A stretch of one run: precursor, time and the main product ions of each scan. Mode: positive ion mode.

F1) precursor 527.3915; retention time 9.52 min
| Peak m/z | Int. [%] |
| ----- | ----- |
| 527.3939 | 100 |
| 458.3554 | 9 |
| 127.1088 | 9 |
| 525.3978 | 9 |
| 303.2394 | 9 |
| 224.1454 | 8 |
| 164.9215 | 8 |
| 145.1022 | 8 |
| 337.1000 | 8 |
| 125.0845 | 8 |
| 170.0792 | 8 |
| 143.0037 | 7 |
| 137.1228 | 7 |
| 511.4608 | 7 |
| 133.0810 | 7 |
| 127.0715 | 6 |
| 188.0923 | 6 |
| 486.3593 | 6 |

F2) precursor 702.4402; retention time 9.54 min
| Peak m/z | Int. [%] |
| ----- | ----- |
| 295.0069 | 100 |
| 313.0164 | 80 |
| 369.0825 | 36 |
| 249.0014 | 27 |
| 223.0205 | 24 |
| 267.0106 | 20 |
| 314.0207 | 18 |
| 296.0101 | 15 |
| 276.9972 | 15 |
| 425.1436 | 13 |
| 177.0149 | 7 |
| 370.0896 | 7 |
| 251.0157 | 7 |
| 702.4420 | 6 |
| 239.0146 | 5 |
| 257.0244 | 4 |
| 278.0039 | 4 |
| 351.0644 | 4 |

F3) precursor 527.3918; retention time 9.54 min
| Peak m/z | Int. [%] |
| ----- | ----- |
| 527.3921 | 100 |
| 173.0779 | 18 |
| 95.0840 | 11 |
| 525.4042 | 11 |
| 165.0945 | 9 |
| 187.1473 | 9 |
| 365.1503 | 9 |
| 313.2043 | 9 |
| 124.1066 | 8 |
| 121.0545 | 8 |
| 221.1497 | 8 |
| 413.1446 | 7 |
| 154.0946 | 7 |
| 193.1095 | 7 |
| 335.2518 | 7 |
| 419.4002 | 6 |
| 403.4563 | 6 |
| 509.3991 | 6 |

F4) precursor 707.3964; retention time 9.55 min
| Peak m/z | Int. [%] |
| ----- | ----- |
| 707.3970 | 100 |
| 651.3381 | 13 |
| 365.1338 | 9 |
| 577.2645 | 8 |
| 315.0218 | 8 |
| 652.3347 | 7 |
| 169.1169 | 3 |
| 578.2625 | 3 |
| 389.1024 | 3 |
| 595.2733 | 3 |
| 366.1331 | 2 |
| 297.0103 | 2 |
| 314.0271 | 2 |
| 705.3763 | 2 |
| 113.0575 | 2 |
| 205.0149 | 2 |
| 705.4663 | 2 |
| 333.0271 | 2 |

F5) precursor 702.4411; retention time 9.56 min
| Peak m/z | Int. [%] |
| ----- | ----- |
| 295.0056 | 100 |
| 313.0156 | 59 |
| 369.0803 | 23 |
| 276.9948 | 13 |
| 425.1415 | 13 |
| 248.9997 | 13 |
| 702.4476 | 12 |
| 223.0214 | 11 |
| 267.0132 | 10 |
| 296.0094 | 9 |
| 314.0170 | 9 |
| 333.0330 | 8 |
| 329.2411 | 8 |
| 481.2021 | 6 |
| 389.0969 | 5 |
| 133.0814 | 5 |
| 351.0614 | 5 |
| 295.0558 | 5 |

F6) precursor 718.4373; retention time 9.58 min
| Peak m/z | Int. [%] |
| ----- | ----- |
| 311.0763 | 100 |
| 329.0123 | 94 |
| 265.0029 | 92 |
| 255.0142 | 89 |
| 423.1938 | 83 |
| 339.0692 | 80 |
| 283.0071 | 76 |
| 367.1421 | 73 |
| 321.0603 | 71 |
| 227.1239 | 66 |
| 525.2699 | 65 |
| 395.1289 | 61 |
| 189.1112 | 60 |
| 333.0381 | 60 |
| 283.2556 | 54 |
| 149.0573 | 44 |
| 292.9855 | 42 |
| 323.1442 | 40 |

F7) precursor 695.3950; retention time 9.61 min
| Peak m/z | Int. [%] |
| ----- | ----- |
| 695.3973 | 100 |
| 593.3335 | 12 |
| 639.3344 | 10 |
| 621.3152 | 10 |
| 693.3804 | 10 |
| 521.2745 | 10 |
| 622.3238 | 6 |
| 693.4601 | 6 |
| 288.2012 | 5 |
| 505.3316 | 5 |
| 691.4543 | 5 |
| 565.2610 | 4 |
| 692.5021 | 4 |
| 638.3015 | 4 |
| 640.3270 | 4 |
| 307.1874 | 4 |
| 193.1090 | 4 |
| 455.3320 | 4 |

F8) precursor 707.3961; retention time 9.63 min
| Peak m/z | Int. [%] |
| ----- | ----- |
| 707.3972 | 100 |
| 651.3311 | 14 |
| 315.0309 | 12 |
| 297.0201 | 9 |
| 577.2589 | 5 |
| 652.3351 | 5 |
| 333.0366 | 5 |
| 653.3496 | 4 |
| 298.0261 | 3 |
| 365.1349 | 2 |
| 633.3264 | 2 |
| 313.0121 | 2 |
| 295.0038 | 2 |
| 595.2675 | 2 |
| 316.0335 | 2 |
| 505.2750 | 2 |
| 579.2753 | 2 |
| 389.0992 | 2 |

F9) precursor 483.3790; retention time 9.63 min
| Peak m/z | Int. [%] |
| ----- | ----- |
| 483.3802 | 100 |
| 481.3618 | 11 |
| 480.3600 | 4 |
| 141.0670 | 3 |
| 224.0662 | 3 |
| 481.4180 | 3 |
| 177.1273 | 3 |
| 423.2591 | 2 |
| 223.0518 | 2 |
| 205.1133 | 2 |
| 195.1375 | 2 |
| 159.1171 | 2 |
| 292.2658 | 2 |
| 123.1155 | 2 |
| 231.0267 | 2 |
| 239.1244 | 2 |
| 155.0694 | 2 |
| 193.1183 | 2 |

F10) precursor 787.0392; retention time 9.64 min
| Peak m/z | Int. [%] |
| ----- | ----- |
| 787.0432 | 100 |
| 784.5635 | 37 |
| 447.2928 | 30 |
| 273.1877 | 25 |
| 186.1195 | 24 |
| 233.1714 | 23 |
| 505.3352 | 22 |
| 175.1293 | 22 |
| 621.4157 | 18 |
| 390.2533 | 16 |
| 563.3729 | 16 |
| 679.4561 | 15 |
| 331.2149 | 15 |
| 389.2545 | 15 |
| 291.2104 | 14 |
| 244.1637 | 14 |
| 785.0580 | 12 |
| 302.2041 | 12 |

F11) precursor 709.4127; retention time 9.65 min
| Peak m/z | Int. [%] |
| ----- | ----- |
| 709.4124 | 100 |
| 707.3972 | 36 |
| 653.3505 | 10 |
| 651.3367 | 5 |
| 579.2751 | 4 |
| 654.3538 | 4 |
| 365.1353 | 3 |
| 297.0221 | 2 |
| 577.2643 | 2 |
| 652.3417 | 2 |
| 635.3386 | 1 |
| 316.0326 | 1 |
| 317.0379 | 1 |
| 607.3497 | 1 |
| 298.0225 | 1 |
| 707.5207 | 1 |
| 299.0243 | 1 |
| 597.2758 | 1 |

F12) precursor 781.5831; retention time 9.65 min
| Peak m/z | Int. [%] |
| ----- | ----- |
| 233.1722 | 100 |
| 175.1290 | 79 |
| 117.0871 | 71 |
| 291.2150 | 61 |
| 215.1414 | 49 |
| 157.1178 | 49 |
| 186.1200 | 44 |
| 447.2929 | 36 |
| 505.3327 | 35 |
| 389.2476 | 29 |
| 115.0706 | 26 |
| 621.4192 | 24 |
| 367.2687 | 23 |
| 679.4634 | 22 |
| 407.2954 | 21 |
| 563.3748 | 21 |
| 349.2561 | 21 |
| 244.1667 | 20 |

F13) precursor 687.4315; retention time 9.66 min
| Peak m/z | Int. [%] |
| ----- | ----- |
| 297.0216 | 100 |
| 315.0323 | 69 |
| 225.0353 | 19 |
| 223.0237 | 14 |
| 371.0958 | 13 |
| 301.0130 | 11 |
| 333.0470 | 11 |
| 251.0179 | 11 |
| 298.0256 | 9 |
| 316.0354 | 9 |
| 269.0289 | 9 |
| 313.0167 | 7 |
| 279.0149 | 6 |
| 179.0328 | 5 |
| 295.0110 | 5 |
| 483.2188 | 5 |
| 685.4761 | 5 |
| 248.9997 | 4 |

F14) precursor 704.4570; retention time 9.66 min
| Peak m/z | Int. [%] |
| ----- | ----- |
| 315.0333 | 100 |
| 297.0215 | 93 |
| 295.0074 | 20 |
| 371.0959 | 18 |
| 427.1581 | 17 |
| 225.0378 | 15 |
| 313.0178 | 15 |
| 249.0002 | 14 |
| 651.3340 | 12 |
| 316.0348 | 12 |
| 298.0255 | 10 |
| 223.0206 | 10 |
| 267.0103 | 9 |
| 269.0260 | 7 |
| 333.0406 | 6 |
| 702.4552 | 6 |
| 369.0793 | 5 |
| 323.0756 | 5 |

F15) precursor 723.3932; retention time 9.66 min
| Peak m/z | Int. [%] |
| ----- | ----- |
| 723.3911 | 100 |
| 667.3279 | 16 |
| 668.3322 | 8 |
| 721.4161 | 5 |
| 611.2650 | 5 |
| 333.0327 | 2 |
| 612.2717 | 2 |
| 599.4340 | 2 |
| 407.1138 | 1 |
| 423.1957 | 1 |
| 389.2504 | 1 |
| 622.4161 | 1 |
| 669.3391 | 1 |
| 487.3210 | 1 |
| 679.4436 | 1 |
| 501.2204 | 1 |
| 397.3777 | 1 |
| 447.2927 | 1 |

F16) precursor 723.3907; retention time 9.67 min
| Peak m/z | Int. [%] |
| ----- | ----- |
| 723.3904 | 100 |
| 667.3293 | 20 |
| 668.3335 | 6 |
| 611.2673 | 6 |
| 721.4087 | 4 |
| 612.2697 | 2 |
| 389.1003 | 2 |
| 669.3359 | 2 |
| 521.2764 | 2 |
| 537.1992 | 2 |
| 333.0334 | 2 |
| 175.1287 | 2 |
| 721.4738 | 1 |
| 315.0257 | 1 |
| 555.2012 | 1 |
| 465.2131 | 1 |
| 283.2604 | 1 |
| 296.1619 | 1 |

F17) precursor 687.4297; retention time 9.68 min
| Peak m/z | Int. [%] |
| ----- | ----- |
| 315.0327 | 100 |
| 297.0235 | 92 |
| 371.0947 | 26 |
| 298.0261 | 22 |
| 225.0360 | 20 |
| 269.0292 | 19 |
| 251.0141 | 14 |
| 295.0124 | 12 |
| 333.0391 | 11 |
| 685.4709 | 10 |
| 301.0138 | 10 |
| 427.1590 | 9 |
| 279.0136 | 9 |
| 267.0093 | 9 |
| 316.0381 | 6 |
| 299.0214 | 6 |
| 357.0840 | 6 |
| 685.5314 | 6 |

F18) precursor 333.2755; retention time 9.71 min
| Peak m/z | Int. [%] |
| ----- | ----- |
| 149.0573 | 100 |
| 105.0281 | 61 |
| 106.0312 | 15 |
| 149.1040 | 6 |
| 189.1166 | 5 |
| 241.2714 | 5 |

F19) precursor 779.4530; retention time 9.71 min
| Peak m/z | Int. [%] |
| ----- | ----- |
| 779.4553 | 100 |
| 233.1702 | 62 |
| 393.2979 | 45 |
| 175.1284 | 41 |
| 117.0874 | 39 |
| 413.2643 | 26 |
| 115.0702 | 19 |
| 291.2172 | 19 |
| 505.3288 | 17 |
| 367.2722 | 13 |
| 447.2912 | 12 |
| 563.3826 | 12 |
| 389.2419 | 11 |
| 349.2619 | 10 |
| 483.3539 | 10 |
| 407.2963 | 10 |
| 231.1578 | 10 |
| 309.2253 | 9 |

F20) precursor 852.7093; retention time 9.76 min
| Peak m/z | Int. [%] |
| ----- | ----- |
| 283.2606 | 100 |
| 852.7215 | 39 |
| 284.2663 | 32 |
| 199.1299 | 26 |
| 483.3791 | 19 |
| 309.2777 | 18 |
| 850.5309 | 17 |
| 277.2199 | 17 |
| 283.1747 | 16 |
| 327.2858 | 14 |
| 850.6631 | 11 |
| 233.1700 | 11 |
| 415.3589 | 11 |
| 171.0917 | 10 |
| 366.1461 | 9 |
| 89.0558 | 9 |
| 397.2831 | 9 |
| 848.5889 | 9 |

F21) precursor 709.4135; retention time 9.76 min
| Peak m/z | Int. [%] |
| ----- | ----- |
| 709.4109 | 100 |
| 365.1349 | 14 |
| 653.3571 | 9 |
| 654.3484 | 6 |
| 366.1329 | 4 |
| 579.2822 | 4 |
| 580.2791 | 3 |
| 707.4127 | 3 |
| 337.1023 | 3 |
| 317.0352 | 3 |
| 706.4705 | 3 |
| 297.0162 | 2 |
| 298.0303 | 2 |
| 315.0444 | 2 |
| 338.1034 | 2 |
| 577.2650 | 2 |
| 707.4828 | 2 |
| 583.3372 | 2 |

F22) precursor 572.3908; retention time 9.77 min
| Peak m/z | Int. [%] |
| ----- | ----- |
| 572.3875 | 100 |
| 460.2673 | 28 |
| 266.1323 | 28 |
| 248.1223 | 24 |
| 337.1060 | 17 |
| 512.3752 | 16 |
| 202.1213 | 15 |
| 319.1775 | 11 |
| 160.1137 | 9 |
| 267.1436 | 9 |
| 383.2781 | 8 |
| 166.0944 | 7 |
| 371.3227 | 7 |
| 89.0489 | 7 |
| 400.2445 | 7 |
| 96.0838 | 7 |
| 401.2148 | 7 |
| 153.1148 | 6 |

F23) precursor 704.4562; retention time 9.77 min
| Peak m/z | Int. [%] |
| ----- | ----- |
| 297.0197 | 100 |
| 315.0346 | 79 |
| 365.1357 | 42 |
| 371.0959 | 25 |
| 225.0359 | 21 |
| 337.1019 | 20 |
| 269.0277 | 18 |
| 427.1597 | 16 |
| 316.0344 | 16 |
| 298.0219 | 15 |
| 366.1439 | 11 |
| 251.0175 | 11 |
| 317.0417 | 10 |
| 179.0266 | 9 |
| 226.0407 | 8 |
| 353.0861 | 7 |
| 391.2868 | 7 |
| 701.5118 | 7 |

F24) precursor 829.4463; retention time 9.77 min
| Peak m/z | Int. [%] |
| ----- | ----- |
| 829.4529 | 100 |
| 407.2019 | 21 |
| 171.1444 | 12 |
| 825.6044 | 10 |
| 365.1316 | 10 |
| 827.6156 | 10 |
| 157.1231 | 9 |
| 309.2783 | 9 |
| 494.5627 | 8 |
| 303.1891 | 8 |
| 627.4689 | 8 |
| 699.3136 | 8 |
| 345.0769 | 8 |
| 668.6201 | 8 |
| 756.3978 | 8 |
| 115.0478 | 7 |
| 485.3802 | 7 |
| 338.1063 | 7 |

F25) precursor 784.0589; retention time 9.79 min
| Peak m/z | Int. [%] |
| ----- | ----- |
| 175.1290 | 100 |
| 233.1724 | 72 |
| 780.4641 | 68 |
| 781.4557 | 64 |
| 115.0738 | 50 |
| 782.4595 | 39 |
| 157.1193 | 39 |
| 185.1161 | 34 |
| 781.5723 | 33 |
| 117.0895 | 30 |
| 679.4614 | 29 |
| 291.2169 | 29 |
| 262.1886 | 28 |
| 244.1620 | 28 |
| 784.0526 | 23 |
| 561.3568 | 23 |
| 231.1596 | 21 |
| 251.1869 | 21 |

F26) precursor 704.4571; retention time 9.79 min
| Peak m/z | Int. [%] |
| ----- | ----- |
| 315.0315 | 100 |
| 297.0212 | 94 |
| 365.1317 | 36 |
| 227.1243 | 26 |
| 371.0897 | 26 |
| 427.1562 | 25 |
| 337.1036 | 21 |
| 298.0204 | 18 |
| 333.0530 | 16 |
| 207.0202 | 16 |
| 338.1077 | 16 |
| 149.0554 | 13 |
| 498.3733 | 13 |
| 309.2761 | 12 |
| 225.0380 | 12 |
| 702.5163 | 10 |
| 667.5315 | 10 |
| 171.0976 | 10 |

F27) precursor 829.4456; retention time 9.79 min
| Peak m/z | Int. [%] |
| ----- | ----- |
| 829.4487 | 100 |
| 483.3888 | 18 |
| 827.6211 | 14 |
| 826.5962 | 12 |
| 309.2770 | 12 |
| 827.5556 | 12 |
| 489.3530 | 11 |
| 590.4842 | 10 |
| 413.2658 | 10 |
| 183.2137 | 10 |
| 651.6059 | 9 |
| 827.5043 | 9 |
| 365.1213 | 9 |
| 407.1983 | 9 |
| 650.5968 | 9 |
| 107.0819 | 8 |
| 159.0266 | 8 |
| 197.0997 | 8 |

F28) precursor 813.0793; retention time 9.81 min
| Peak m/z | Int. [%] |
| ----- | ----- |
| 175.1299 | 100 |
| 117.0854 | 81 |
| 233.1712 | 76 |
| 811.5429 | 70 |
| 186.1204 | 53 |
| 563.3791 | 51 |
| 447.2994 | 49 |
| 157.1197 | 48 |
| 244.1629 | 48 |
| 389.2483 | 45 |
| 809.6906 | 43 |
| 407.3032 | 40 |
| 349.2586 | 40 |
| 737.4838 | 35 |
| 621.4133 | 35 |
| 291.2150 | 34 |
| 810.5839 | 33 |
| 215.1404 | 32 |

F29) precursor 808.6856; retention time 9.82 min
| Peak m/z | Int. [%] |
| ----- | ----- |
| 283.2600 | 100 |
| 117.0868 | 23 |
| 284.2661 | 15 |
| 808.6870 | 14 |
| 157.1172 | 14 |
| 233.1726 | 12 |
| 175.1286 | 11 |
| 99.0751 | 10 |
| 413.2615 | 8 |
| 309.2485 | 8 |
| 199.1343 | 7 |
| 137.1031 | 7 |
| 737.4976 | 7 |
| 621.4315 | 7 |
| 115.0709 | 7 |
| 309.2234 | 7 |
| 349.2656 | 7 |
| 310.2813 | 7 |

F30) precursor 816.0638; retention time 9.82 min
| Peak m/z | Int. [%] |
| ----- | ----- |
| 816.0604 | 100 |
| 813.6307 | 44 |
| 813.5881 | 42 |
| 389.2523 | 25 |
| 447.2887 | 24 |
| 563.3747 | 23 |
| 233.1711 | 23 |
| 813.0925 | 23 |
| 273.1855 | 22 |
| 737.5076 | 19 |
| 117.0861 | 19 |
| 99.0749 | 18 |
| 175.1275 | 18 |
| 622.4230 | 17 |
| 157.1196 | 16 |
| 186.1203 | 14 |
| 115.0726 | 12 |
| 506.3349 | 12 |

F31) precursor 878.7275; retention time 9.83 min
| Peak m/z | Int. [%] |
| ----- | ----- |
| 309.2773 | 100 |
| 878.7268 | 56 |
| 183.2061 | 21 |
| 383.0275 | 15 |
| 175.1287 | 12 |
| 554.3423 | 12 |
| 431.8754 | 11 |
| 127.1080 | 11 |
| 300.8930 | 11 |
| 485.3428 | 10 |
| 469.1275 | 10 |
| 600.4426 | 10 |
| 416.2928 | 10 |
| 193.0758 | 10 |
| 310.1682 | 10 |
| 305.2131 | 10 |
| 157.1246 | 9 |
| 239.1444 | 9 |

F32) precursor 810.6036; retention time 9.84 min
| Peak m/z | Int. [%] |
| ----- | ----- |
| 175.1306 | 100 |
| 233.1717 | 74 |
| 117.0877 | 64 |
| 291.2175 | 55 |
| 283.2611 | 54 |
| 808.6907 | 49 |
| 157.1196 | 49 |
| 389.2486 | 42 |
| 621.4193 | 41 |
| 505.3321 | 35 |
| 159.1346 | 34 |
| 186.1209 | 28 |
| 407.3071 | 28 |
| 810.6107 | 28 |
| 679.4667 | 26 |
| 234.1761 | 23 |
| 563.3705 | 23 |
| 737.4968 | 22 |

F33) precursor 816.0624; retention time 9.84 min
| Peak m/z | Int. [%] |
| ----- | ----- |
| 816.0633 | 100 |
| 117.0865 | 43 |
| 233.1696 | 38 |
| 813.5994 | 36 |
| 813.6421 | 35 |
| 175.1298 | 33 |
| 291.2153 | 28 |
| 679.4622 | 22 |
| 447.2903 | 21 |
| 563.3740 | 20 |
| 813.0750 | 19 |
| 273.1890 | 18 |
| 215.1511 | 18 |
| 186.1242 | 18 |
| 157.1176 | 16 |
| 621.4205 | 16 |
| 503.3147 | 16 |
| 506.3334 | 16 |

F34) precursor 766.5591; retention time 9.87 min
| Peak m/z | Int. [%] |
| ----- | ----- |
| 764.6605 | 100 |
| 283.2592 | 69 |
| 284.2650 | 28 |
| 764.5862 | 23 |
| 157.1190 | 23 |
| 764.4543 | 23 |
| 763.4687 | 22 |
| 258.1623 | 17 |
| 291.2132 | 16 |
| 233.1719 | 15 |
| 229.1443 | 14 |
| 417.2449 | 13 |
| 599.4256 | 13 |
| 763.5847 | 13 |
| 280.1908 | 12 |
| 468.2758 | 12 |
| 200.1151 | 11 |
| 413.2079 | 11 |

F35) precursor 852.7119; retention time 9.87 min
| Peak m/z | Int. [%] |
| ----- | ----- |
| 283.2595 | 100 |
| 852.7122 | 23 |
| 284.2666 | 17 |
| 850.7302 | 7 |
| 285.2684 | 7 |
| 717.4590 | 7 |
| 849.6411 | 6 |
| 277.2211 | 6 |
| 239.2398 | 6 |
| 233.1712 | 6 |
| 850.6953 | 6 |
| 808.0173 | 6 |
| 816.0527 | 5 |
| 737.5113 | 5 |
| 327.3017 | 5 |
| 167.1472 | 5 |
| 281.2425 | 5 |
| 665.4353 | 5 |

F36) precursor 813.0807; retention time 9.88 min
| Peak m/z | Int. [%] |
| ----- | ----- |
| 117.0867 | 100 |
| 175.1299 | 93 |
| 233.1723 | 84 |
| 186.1203 | 77 |
| 813.0773 | 61 |
| 291.2148 | 50 |
| 244.1620 | 50 |
| 273.1877 | 49 |
| 215.1412 | 41 |
| 447.2912 | 41 |
| 505.3316 | 37 |
| 621.4163 | 34 |
| 407.2963 | 29 |
| 810.6104 | 29 |
| 389.2485 | 27 |
| 679.4605 | 27 |
| 349.2557 | 25 |
| 157.1183 | 24 |

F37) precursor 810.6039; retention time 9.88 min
| Peak m/z | Int. [%] |
| ----- | ----- |
| 175.1296 | 100 |
| 233.1733 | 86 |
| 117.0873 | 75 |
| 186.1207 | 57 |
| 291.2144 | 54 |
| 157.1205 | 52 |
| 215.1427 | 45 |
| 679.4612 | 44 |
| 389.2481 | 43 |
| 349.2550 | 42 |
| 244.1624 | 41 |
| 407.2986 | 40 |
| 505.3320 | 39 |
| 808.6837 | 38 |
| 737.5023 | 31 |
| 447.2977 | 31 |
| 621.4197 | 29 |
| 115.0699 | 29 |

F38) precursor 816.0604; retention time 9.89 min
| Peak m/z | Int. [%] |
| ----- | ----- |
| 816.0590 | 100 |
| 813.5828 | 33 |
| 175.1298 | 23 |
| 186.1201 | 21 |
| 505.3350 | 20 |
| 215.1418 | 19 |
| 117.0876 | 18 |
| 813.0850 | 18 |
| 447.2902 | 17 |
| 273.1852 | 17 |
| 389.2510 | 17 |
| 563.3770 | 16 |
| 679.4610 | 14 |
| 621.4178 | 13 |
| 233.1745 | 13 |
| 814.0768 | 11 |
| 291.2133 | 10 |
| 331.2082 | 9 |

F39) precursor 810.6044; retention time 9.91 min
| Peak m/z | Int. [%] |
| ----- | ----- |
| 175.1290 | 100 |
| 117.0868 | 93 |
| 233.1722 | 62 |
| 291.2141 | 46 |
| 186.1227 | 41 |
| 447.2943 | 36 |
| 810.6046 | 34 |
| 621.4147 | 30 |
| 563.3759 | 30 |
| 244.1623 | 28 |
| 215.1438 | 28 |
| 157.1196 | 26 |
| 505.3374 | 25 |
| 270.7061 | 24 |
| 407.3000 | 24 |
| 273.1854 | 21 |
| 349.2558 | 21 |
| 808.6851 | 21 |

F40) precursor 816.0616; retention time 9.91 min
| Peak m/z | Int. [%] |
| ----- | ----- |
| 816.0612 | 100 |
| 813.5844 | 42 |
| 186.1210 | 31 |
| 215.1422 | 26 |
| 813.0810 | 23 |
| 175.1304 | 20 |
| 814.0844 | 20 |
| 447.2908 | 19 |
| 117.0866 | 19 |
| 389.2501 | 18 |
| 505.3361 | 17 |
| 244.1622 | 17 |
| 679.4627 | 16 |
| 813.6364 | 14 |
| 563.3716 | 14 |
| 621.4209 | 14 |
| 233.1733 | 13 |
| 273.1844 | 12 |

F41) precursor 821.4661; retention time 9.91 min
| Peak m/z | Int. [%] |
| ----- | ----- |
| 821.4691 | 100 |
| 819.6114 | 16 |
| 817.0600 | 14 |
| 233.1725 | 13 |
| 817.5696 | 12 |
| 621.4315 | 11 |
| 175.1259 | 11 |
| 427.1493 | 9 |
| 754.5142 | 9 |
| 765.4031 | 8 |
| 335.9985 | 8 |
| 487.3295 | 8 |
| 186.1219 | 7 |
| 108.0799 | 7 |
| 421.3195 | 7 |
| 159.1118 | 7 |
| 327.1920 | 7 |
| 367.2789 | 7 |

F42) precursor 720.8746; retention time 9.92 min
| Peak m/z | Int. [%] |
| ----- | ----- |
| 175.1292 | 100 |
| 233.1715 | 64 |
| 117.0899 | 53 |
| 283.2603 | 42 |
| 157.1189 | 38 |
| 349.2569 | 32 |
| 186.1199 | 23 |
| 563.3749 | 23 |
| 483.3528 | 23 |
| 505.3329 | 22 |
| 447.3014 | 21 |
| 599.4242 | 21 |
| 244.1674 | 20 |
| 448.2862 | 19 |
| 291.2140 | 19 |
| 718.4852 | 18 |
| 717.5323 | 18 |
| 427.2957 | 18 |

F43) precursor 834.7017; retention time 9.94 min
| Peak m/z | Int. [%] |
| ----- | ----- |
| 309.2761 | 100 |
| 353.3014 | 19 |
| 310.2808 | 19 |
| 735.3973 | 18 |
| 323.0074 | 16 |
| 369.0039 | 15 |
| 505.3455 | 11 |
| 311.2838 | 11 |
| 831.5610 | 11 |
| 370.0079 | 10 |
| 295.2314 | 10 |
| 127.1105 | 9 |
| 509.1983 | 9 |
| 499.1470 | 8 |
| 333.0559 | 8 |
| 259.2014 | 7 |
| 781.4038 | 7 |
| 831.6382 | 7 |

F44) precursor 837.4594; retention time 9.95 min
| Peak m/z | Int. [%] |
| ----- | ----- |
| 837.4589 | 100 |
| 309.2787 | 61 |
| 835.5859 | 16 |
| 310.2820 | 13 |
| 834.6804 | 10 |
| 735.3829 | 10 |
| 835.6726 | 8 |
| 337.0980 | 7 |
| 707.3990 | 6 |
| 835.4539 | 6 |
| 763.3915 | 5 |
| 537.3625 | 4 |
| 833.5706 | 4 |
| 708.3972 | 4 |
| 169.0529 | 4 |
| 507.3320 | 4 |
| 249.1888 | 4 |
| 221.1378 | 4 |

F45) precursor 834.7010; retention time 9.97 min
| Peak m/z | Int. [%] |
| ----- | ----- |
| 309.2756 | 100 |
| 369.0020 | 16 |
| 310.2782 | 13 |
| 834.6973 | 11 |
| 831.5853 | 7 |
| 337.0987 | 6 |
| 491.3595 | 6 |
| 735.4055 | 6 |
| 481.2082 | 6 |
| 537.2714 | 5 |
| 492.3699 | 5 |
| 453.1318 | 5 |
| 133.0887 | 4 |
| 425.0691 | 4 |
| 534.3848 | 4 |
| 634.5763 | 4 |
| 387.0121 | 4 |
| 437.2545 | 4 |

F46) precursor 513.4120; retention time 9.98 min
| Peak m/z | Int. [%] |
| ----- | ----- |
| 513.4124 | 100 |
| 511.3943 | 9 |
| 135.0771 | 7 |
| 107.9631 | 7 |
| 123.1094 | 7 |
| 195.1063 | 5 |
| 273.3043 | 5 |
| 465.3324 | 5 |
| 91.0491 | 4 |
| 125.9419 | 4 |
| 134.0998 | 4 |
| 164.0672 | 4 |
| 374.9832 | 4 |
| 471.3826 | 4 |
| 163.0716 | 4 |
| 231.0922 | 3 |

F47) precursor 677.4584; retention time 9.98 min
| Peak m/z | Int. [%] |
| ----- | ----- |
| 365.1344 | 100 |
| 677.4565 | 61 |
| 337.1034 | 45 |
| 366.1360 | 31 |
| 674.5271 | 7 |
| 195.0933 | 7 |
| 675.5090 | 7 |
| 338.0992 | 7 |
| 369.0548 | 6 |
| 489.3536 | 6 |
| 644.4391 | 5 |
| 674.4990 | 5 |
| 283.2668 | 5 |
| 339.1151 | 5 |
| 310.2425 | 5 |
| 174.0932 | 5 |
| 639.4563 | 5 |
| 262.1450 | 5 |

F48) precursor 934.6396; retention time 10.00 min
| Peak m/z | Int. [%] |
| ----- | ----- |
| 527.3006 | 100 |
| 581.2343 | 86 |
| 693.3655 | 68 |
| 471.2359 | 65 |
| 637.3030 | 52 |
| 638.3054 | 49 |
| 415.1743 | 46 |
| 731.4203 | 38 |
| 749.4247 | 36 |
| 934.6395 | 35 |
| 528.3087 | 29 |
| 694.3599 | 26 |
| 732.4318 | 24 |
| 931.6462 | 22 |
| 449.0661 | 19 |
| 416.1706 | 18 |
| 563.2205 | 18 |
| 468.0942 | 17 |

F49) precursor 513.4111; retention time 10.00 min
| Peak m/z | Int. [%] |
| ----- | ----- |
| 513.4119 | 100 |
| 283.2720 | 12 |
| 511.3839 | 12 |
| 106.0681 | 11 |
| 96.0858 | 10 |
| 495.2726 | 8 |
| 137.0925 | 8 |
| 98.0538 | 7 |
| 107.0834 | 7 |
| 383.2962 | 6 |
| 372.2189 | 6 |
| 233.1149 | 6 |
| 279.2322 | 6 |
| 479.4132 | 5 |

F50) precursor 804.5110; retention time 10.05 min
| Peak m/z | Int. [%] |
| ----- | ----- |
| 341.0131 | 100 |
| 283.2610 | 58 |
| 359.0256 | 57 |
| 527.2103 | 31 |
| 415.0839 | 25 |
| 471.1497 | 22 |
| 295.0110 | 17 |
| 801.5571 | 16 |
| 801.0391 | 15 |
| 342.0135 | 15 |
| 325.0968 | 14 |
| 453.1369 | 11 |
| 369.0732 | 11 |
| 251.0193 | 11 |
| 270.0385 | 11 |
| 489.3934 | 10 |
| 472.1433 | 10 |
| 284.2722 | 9 |

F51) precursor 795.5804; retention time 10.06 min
| Peak m/z | Int. [%] |
| ----- | ----- |
| 780.6339 | 100 |
| 175.1294 | 95 |
| 618.5839 | 92 |
| 291.2144 | 75 |
| 115.0727 | 74 |
| 365.1330 | 73 |
| 791.5941 | 67 |
| 203.1259 | 67 |
| 793.6017 | 61 |
| 192.1548 | 60 |
| 117.0882 | 57 |
| 279.1736 | 56 |
| 619.5817 | 56 |
| 793.5391 | 55 |
| 273.1981 | 53 |
| 600.5650 | 53 |
| 337.1024 | 50 |
| 159.1366 | 48 |

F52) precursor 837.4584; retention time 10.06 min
| Peak m/z | Int. [%] |
| ----- | ----- |
| 837.4607 | 100 |
| 309.2749 | 25 |
| 175.1301 | 19 |
| 835.4795 | 17 |
| 117.0863 | 14 |
| 233.1699 | 8 |
| 781.3940 | 5 |
| 310.2847 | 5 |
| 835.7241 | 5 |
| 834.7062 | 5 |
| 835.5914 | 4 |
| 537.2772 | 4 |
| 425.3047 | 4 |
| 291.2140 | 4 |
| 407.2985 | 4 |
| 737.4885 | 3 |
| 389.2534 | 3 |
| 349.2552 | 3 |

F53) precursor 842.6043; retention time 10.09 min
| Peak m/z | Int. [%] |
| ----- | ----- |
| 233.1725 | 100 |
| 842.6038 | 97 |
| 175.1310 | 73 |
| 839.6566 | 59 |
| 117.0871 | 59 |
| 157.1207 | 48 |
| 215.1411 | 46 |
| 839.4665 | 43 |
| 838.4572 | 43 |
| 447.2903 | 42 |
| 291.2174 | 41 |
| 840.6440 | 39 |
| 563.3708 | 39 |
| 679.4523 | 38 |
| 186.1193 | 37 |
| 737.4969 | 36 |
| 389.2529 | 35 |
| 302.2052 | 31 |

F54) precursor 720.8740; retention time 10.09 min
| Peak m/z | Int. [%] |
| ----- | ----- |
| 233.1743 | 100 |
| 175.1295 | 82 |
| 157.1203 | 71 |
| 283.2591 | 70 |
| 117.0852 | 55 |
| 291.2159 | 54 |
| 349.2607 | 46 |
| 679.4602 | 45 |
| 284.2643 | 38 |
| 389.2520 | 38 |
| 563.3773 | 35 |
| 273.1841 | 33 |
| 718.4868 | 32 |
| 176.1366 | 32 |
| 621.4139 | 32 |
| 447.2942 | 31 |
| 115.0698 | 30 |
| 186.1197 | 29 |

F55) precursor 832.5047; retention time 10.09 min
| Peak m/z | Int. [%] |
| ----- | ----- |
| 309.2770 | 100 |
| 639.3372 | 75 |
| 537.2653 | 44 |
| 538.2749 | 30 |
| 640.3405 | 20 |
| 481.2083 | 15 |
| 351.0653 | 14 |
| 641.3459 | 11 |
| 435.2011 | 11 |
| 291.2300 | 10 |
| 829.6487 | 10 |
| 279.0869 | 10 |
| 830.6385 | 10 |
| 115.0723 | 9 |
| 351.0038 | 9 |
| 509.2742 | 9 |
| 453.1286 | 8 |
| 215.1604 | 8 |

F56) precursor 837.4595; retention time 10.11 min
| Peak m/z | Int. [%] |
| ----- | ----- |
| 837.4597 | 100 |
| 175.1307 | 14 |
| 309.2764 | 11 |
| 233.1730 | 10 |
| 835.4764 | 10 |
| 117.0861 | 9 |
| 157.1188 | 7 |
| 291.2151 | 4 |
| 349.2608 | 4 |
| 215.1591 | 4 |
| 834.7072 | 3 |
| 407.2944 | 3 |
| 447.2964 | 3 |
| 87.0396 | 3 |
| 367.2690 | 3 |
| 781.4023 | 3 |
| 465.3413 | 3 |
| 425.3124 | 3 |

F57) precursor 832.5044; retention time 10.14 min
| Peak m/z | Int. [%] |
| ----- | ----- |
| 309.2756 | 100 |
| 537.2662 | 94 |
| 639.3343 | 68 |
| 538.2689 | 48 |
| 640.3442 | 29 |
| 233.1725 | 28 |
| 117.0869 | 27 |
| 481.2111 | 27 |
| 367.0300 | 22 |
| 351.0688 | 20 |
| 563.3677 | 20 |
| 829.6453 | 19 |
| 310.2851 | 17 |
| 435.2016 | 16 |
| 611.3448 | 16 |
| 381.1490 | 15 |
| 407.1303 | 15 |
| 157.1202 | 15 |

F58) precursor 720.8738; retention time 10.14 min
| Peak m/z | Int. [%] |
| ----- | ----- |
| 175.1308 | 100 |
| 283.2608 | 97 |
| 233.1730 | 83 |
| 117.0874 | 77 |
| 157.1203 | 48 |
| 621.4227 | 44 |
| 159.1377 | 43 |
| 679.4627 | 32 |
| 505.3286 | 30 |
| 447.2943 | 27 |
| 291.2166 | 25 |
| 115.0734 | 25 |
| 108.0825 | 24 |
| 563.3729 | 23 |
| 244.1634 | 22 |
| 273.1834 | 21 |
| 215.1678 | 19 |
| 251.1833 | 18 |

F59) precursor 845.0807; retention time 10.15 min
| Peak m/z | Int. [%] |
| ----- | ----- |
| 845.0811 | 100 |
| 842.6026 | 60 |
| 842.0991 | 40 |
| 186.1203 | 31 |
| 215.1405 | 30 |
| 244.1629 | 25 |
| 273.1827 | 23 |
| 302.2048 | 23 |
| 621.4130 | 22 |
| 175.1296 | 20 |
| 447.2892 | 20 |
| 157.1191 | 18 |
| 233.1721 | 17 |
| 843.1006 | 16 |
| 563.3782 | 16 |
| 505.3336 | 16 |
| 360.2456 | 15 |
| 117.0877 | 15 |

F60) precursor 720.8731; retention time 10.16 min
| Peak m/z | Int. [%] |
| ----- | ----- |
| 175.1293 | 100 |
| 233.1720 | 87 |
| 117.0881 | 80 |
| 283.2604 | 72 |
| 447.2891 | 62 |
| 157.1207 | 56 |
| 291.2144 | 52 |
| 505.3349 | 42 |
| 679.4645 | 40 |
| 563.3686 | 35 |
| 186.1227 | 33 |
| 159.1354 | 32 |
| 115.0688 | 31 |
| 621.4262 | 29 |
| 407.2989 | 25 |
| 465.3334 | 23 |
| 506.3411 | 23 |
| 195.1459 | 23 |

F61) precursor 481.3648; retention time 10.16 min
| Peak m/z | Int. [%] |
| ----- | ----- |
| 481.3645 | 100 |
| 479.3715 | 15 |
| 355.2784 | 12 |
| 469.3243 | 9 |
| 195.1250 | 9 |
| 124.0775 | 9 |
| 199.1416 | 9 |
| 285.1799 | 8 |
| 97.0955 | 7 |
| 407.2831 | 6 |
| 341.1088 | 6 |
| 227.1333 | 5 |

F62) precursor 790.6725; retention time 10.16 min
| Peak m/z | Int. [%] |
| ----- | ----- |
| 309.2768 | 100 |
| 310.2776 | 35 |
| 337.0991 | 14 |
| 790.6827 | 14 |
| 445.2318 | 13 |
| 283.2611 | 12 |
| 788.6512 | 10 |
| 133.0848 | 7 |
| 787.6179 | 7 |
| 261.2209 | 7 |
| 177.1124 | 6 |
| 353.3111 | 6 |
| 389.2890 | 6 |
| 366.1372 | 6 |
| 423.3680 | 6 |
| 471.4659 | 5 |
| 165.0937 | 5 |
| 138.0861 | 5 |

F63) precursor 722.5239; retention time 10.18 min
| Peak m/z | Int. [%] |
| ----- | ----- |
| 175.1290 | 100 |
| 233.1726 | 88 |
| 117.0859 | 64 |
| 621.4172 | 51 |
| 283.2628 | 45 |
| 679.4559 | 44 |
| 447.2897 | 43 |
| 157.1209 | 40 |
| 186.1204 | 39 |
| 720.6282 | 37 |
| 505.3387 | 36 |
| 563.3714 | 32 |
| 215.1390 | 28 |
| 407.2982 | 27 |
| 291.2166 | 26 |
| 115.0687 | 23 |
| 389.2531 | 23 |
| 349.2581 | 22 |

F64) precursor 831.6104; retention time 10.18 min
| Peak m/z | Int. [%] |
| ----- | ----- |
| 175.1315 | 100 |
| 309.2760 | 57 |
| 233.1707 | 51 |
| 829.6292 | 49 |
| 117.0857 | 27 |
| 639.3314 | 27 |
| 349.2567 | 25 |
| 291.2153 | 23 |
| 166.1264 | 21 |
| 523.3815 | 21 |
| 157.1162 | 21 |
| 599.4327 | 20 |
| 407.2966 | 18 |
| 186.1240 | 18 |
| 679.4465 | 18 |
| 310.2798 | 17 |
| 827.5737 | 16 |
| 640.3331 | 16 |

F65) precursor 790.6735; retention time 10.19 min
| Peak m/z | Int. [%] |
| ----- | ----- |
| 309.2767 | 100 |
| 310.2802 | 24 |
| 790.6719 | 14 |
| 788.5709 | 12 |
| 365.1276 | 12 |
| 337.1001 | 9 |
| 787.5764 | 9 |
| 788.5346 | 7 |
| 787.4966 | 6 |
| 133.1052 | 5 |
| 311.2838 | 5 |
| 260.2374 | 5 |
| 786.6027 | 5 |
| 141.1296 | 5 |
| 606.5482 | 5 |
| 292.2301 | 5 |
| 315.2876 | 5 |
| 205.1157 | 5 |

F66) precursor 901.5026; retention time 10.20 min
| Peak m/z | Int. [%] |
| ----- | ----- |
| 901.5056 | 100 |
| 899.6447 | 6 |
| 309.2763 | 5 |
| 898.7425 | 4 |
| 899.6946 | 4 |
| 897.6710 | 4 |
| 845.4423 | 3 |
| 898.6801 | 3 |
| 337.1096 | 3 |
| 190.1250 | 3 |
| 635.3757 | 3 |
| 844.5764 | 3 |
| 263.1499 | 3 |
| 293.2057 | 3 |
| 621.2475 | 3 |
| 763.5918 | 3 |
| 284.2649 | 3 |
| 233.1506 | 3 |

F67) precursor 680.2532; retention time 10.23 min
| Peak m/z | Int. [%] |
| ----- | ----- |
| 365.1355 | 100 |
| 337.1035 | 52 |
| 366.1386 | 18 |
| 283.2610 | 11 |
| 338.1110 | 10 |
| 243.0950 | 5 |
| 519.3600 | 4 |
| 159.1146 | 3 |
| 397.2697 | 3 |
| 300.2829 | 3 |
| 677.4422 | 3 |
| 267.1745 | 3 |
| 308.1461 | 3 |
| 571.0479 | 3 |
| 89.0525 | 3 |
| 423.3664 | 3 |
| 218.0416 | 3 |
| 125.0980 | 3 |

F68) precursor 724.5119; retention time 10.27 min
| Peak m/z | Int. [%] |
| ----- | ----- |
| 175.1293 | 100 |
| 233.1747 | 86 |
| 621.4224 | 83 |
| 563.3737 | 70 |
| 505.3324 | 66 |
| 117.0861 | 65 |
| 283.2599 | 59 |
| 679.4681 | 59 |
| 447.2928 | 58 |
| 157.1188 | 53 |
| 291.2178 | 50 |
| 409.2635 | 46 |
| 389.2497 | 40 |
| 186.1212 | 38 |
| 215.1557 | 34 |
| 273.1797 | 30 |
| 721.6389 | 26 |
| 564.3765 | 25 |

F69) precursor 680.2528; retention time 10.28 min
| Peak m/z | Int. [%] |
| ----- | ----- |
| 365.1337 | 100 |
| 337.1018 | 36 |
| 283.2588 | 12 |
| 366.1373 | 12 |
| 338.1086 | 9 |
| 284.2635 | 8 |
| 135.1154 | 4 |
| 678.5057 | 3 |
| 243.0977 | 3 |
| 309.2443 | 2 |
| 337.2509 | 2 |
| 677.5284 | 2 |
| 151.1035 | 2 |
| 82.0672 | 2 |
| 445.2280 | 2 |
| 240.1837 | 2 |
| 294.2133 | 2 |
| 330.2412 | 2 |

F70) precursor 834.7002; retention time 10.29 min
| Peak m/z | Int. [%] |
| ----- | ----- |
| 309.2764 | 100 |
| 834.6961 | 31 |
| 310.2823 | 19 |
| 517.3865 | 11 |
| 233.1730 | 9 |
| 831.6528 | 8 |
| 115.0678 | 8 |
| 117.0883 | 7 |
| 291.2108 | 6 |
| 175.1314 | 6 |
| 830.5598 | 6 |
| 518.3856 | 6 |
| 226.9473 | 6 |
| 183.2082 | 5 |
| 338.1050 | 5 |
| 553.4310 | 5 |
| 235.1199 | 4 |
| 353.3000 | 4 |

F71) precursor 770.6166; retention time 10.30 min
| Peak m/z | Int. [%] |
| ----- | ----- |
| 770.6187 | 100 |
| 260.2331 | 31 |
| 293.2100 | 19 |
| 767.5840 | 15 |
| 570.5256 | 10 |
| 285.2639 | 10 |
| 768.5676 | 10 |
| 480.3412 | 9 |
| 95.0763 | 9 |
| 577.3640 | 9 |
| 572.5360 | 8 |
| 328.3262 | 8 |
| 388.2436 | 8 |
| 590.5381 | 8 |
| 337.1873 | 8 |
| 573.5505 | 8 |
| 479.1108 | 8 |
| 499.3728 | 8 |

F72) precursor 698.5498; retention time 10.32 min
| Peak m/z | Int. [%] |
| ----- | ----- |
| 262.2519 | 100 |
| 695.5413 | 23 |
| 518.4967 | 21 |
| 320.1470 | 20 |
| 698.5404 | 18 |
| 263.2564 | 16 |
| 629.4561 | 13 |
| 696.5458 | 12 |
| 245.2207 | 10 |
| 293.1661 | 9 |
| 280.2637 | 8 |
| 282.2643 | 8 |
| 359.2083 | 7 |
| 274.1399 | 7 |
| 309.2780 | 7 |
| 365.1333 | 7 |
| 195.1196 | 7 |
| 256.2665 | 6 |

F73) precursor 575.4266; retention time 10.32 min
| Peak m/z | Int. [%] |
| ----- | ----- |
| 319.1853 | 100 |
| 575.4225 | 50 |
| 320.1918 | 42 |
| 337.1034 | 22 |
| 573.4902 | 12 |
| 573.4224 | 11 |
| 318.1764 | 11 |
| 185.1538 | 10 |
| 365.1229 | 10 |
| 95.0813 | 9 |
| 94.0695 | 9 |
| 121.0966 | 8 |
| 181.1509 | 8 |
| 505.2963 | 8 |
| 229.1607 | 8 |
| 338.1049 | 7 |
| 111.0639 | 7 |
| 122.0998 | 7 |

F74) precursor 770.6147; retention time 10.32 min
| Peak m/z | Int. [%] |
| ----- | ----- |
| 770.6157 | 100 |
| 199.1656 | 12 |
| 588.5251 | 12 |
| 767.5599 | 11 |
| 283.2635 | 11 |
| 261.2343 | 11 |
| 768.6249 | 10 |
| 573.5339 | 10 |
| 411.3590 | 10 |
| 260.2377 | 9 |
| 278.2596 | 7 |
| 570.5161 | 7 |
| 337.1012 | 7 |
| 231.2067 | 6 |
| 284.2575 | 6 |
| 363.0639 | 6 |
| 204.0589 | 6 |
| 333.1895 | 6 |

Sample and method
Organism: Homo sapiens
Mass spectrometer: maXis
Study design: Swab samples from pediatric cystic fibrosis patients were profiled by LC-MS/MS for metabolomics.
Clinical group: pediatric cystic fibrosis
Method: maXis LC-MS/MS
Project: Pediatric CF samples
Tags: Cystic fibrosis, pediatric
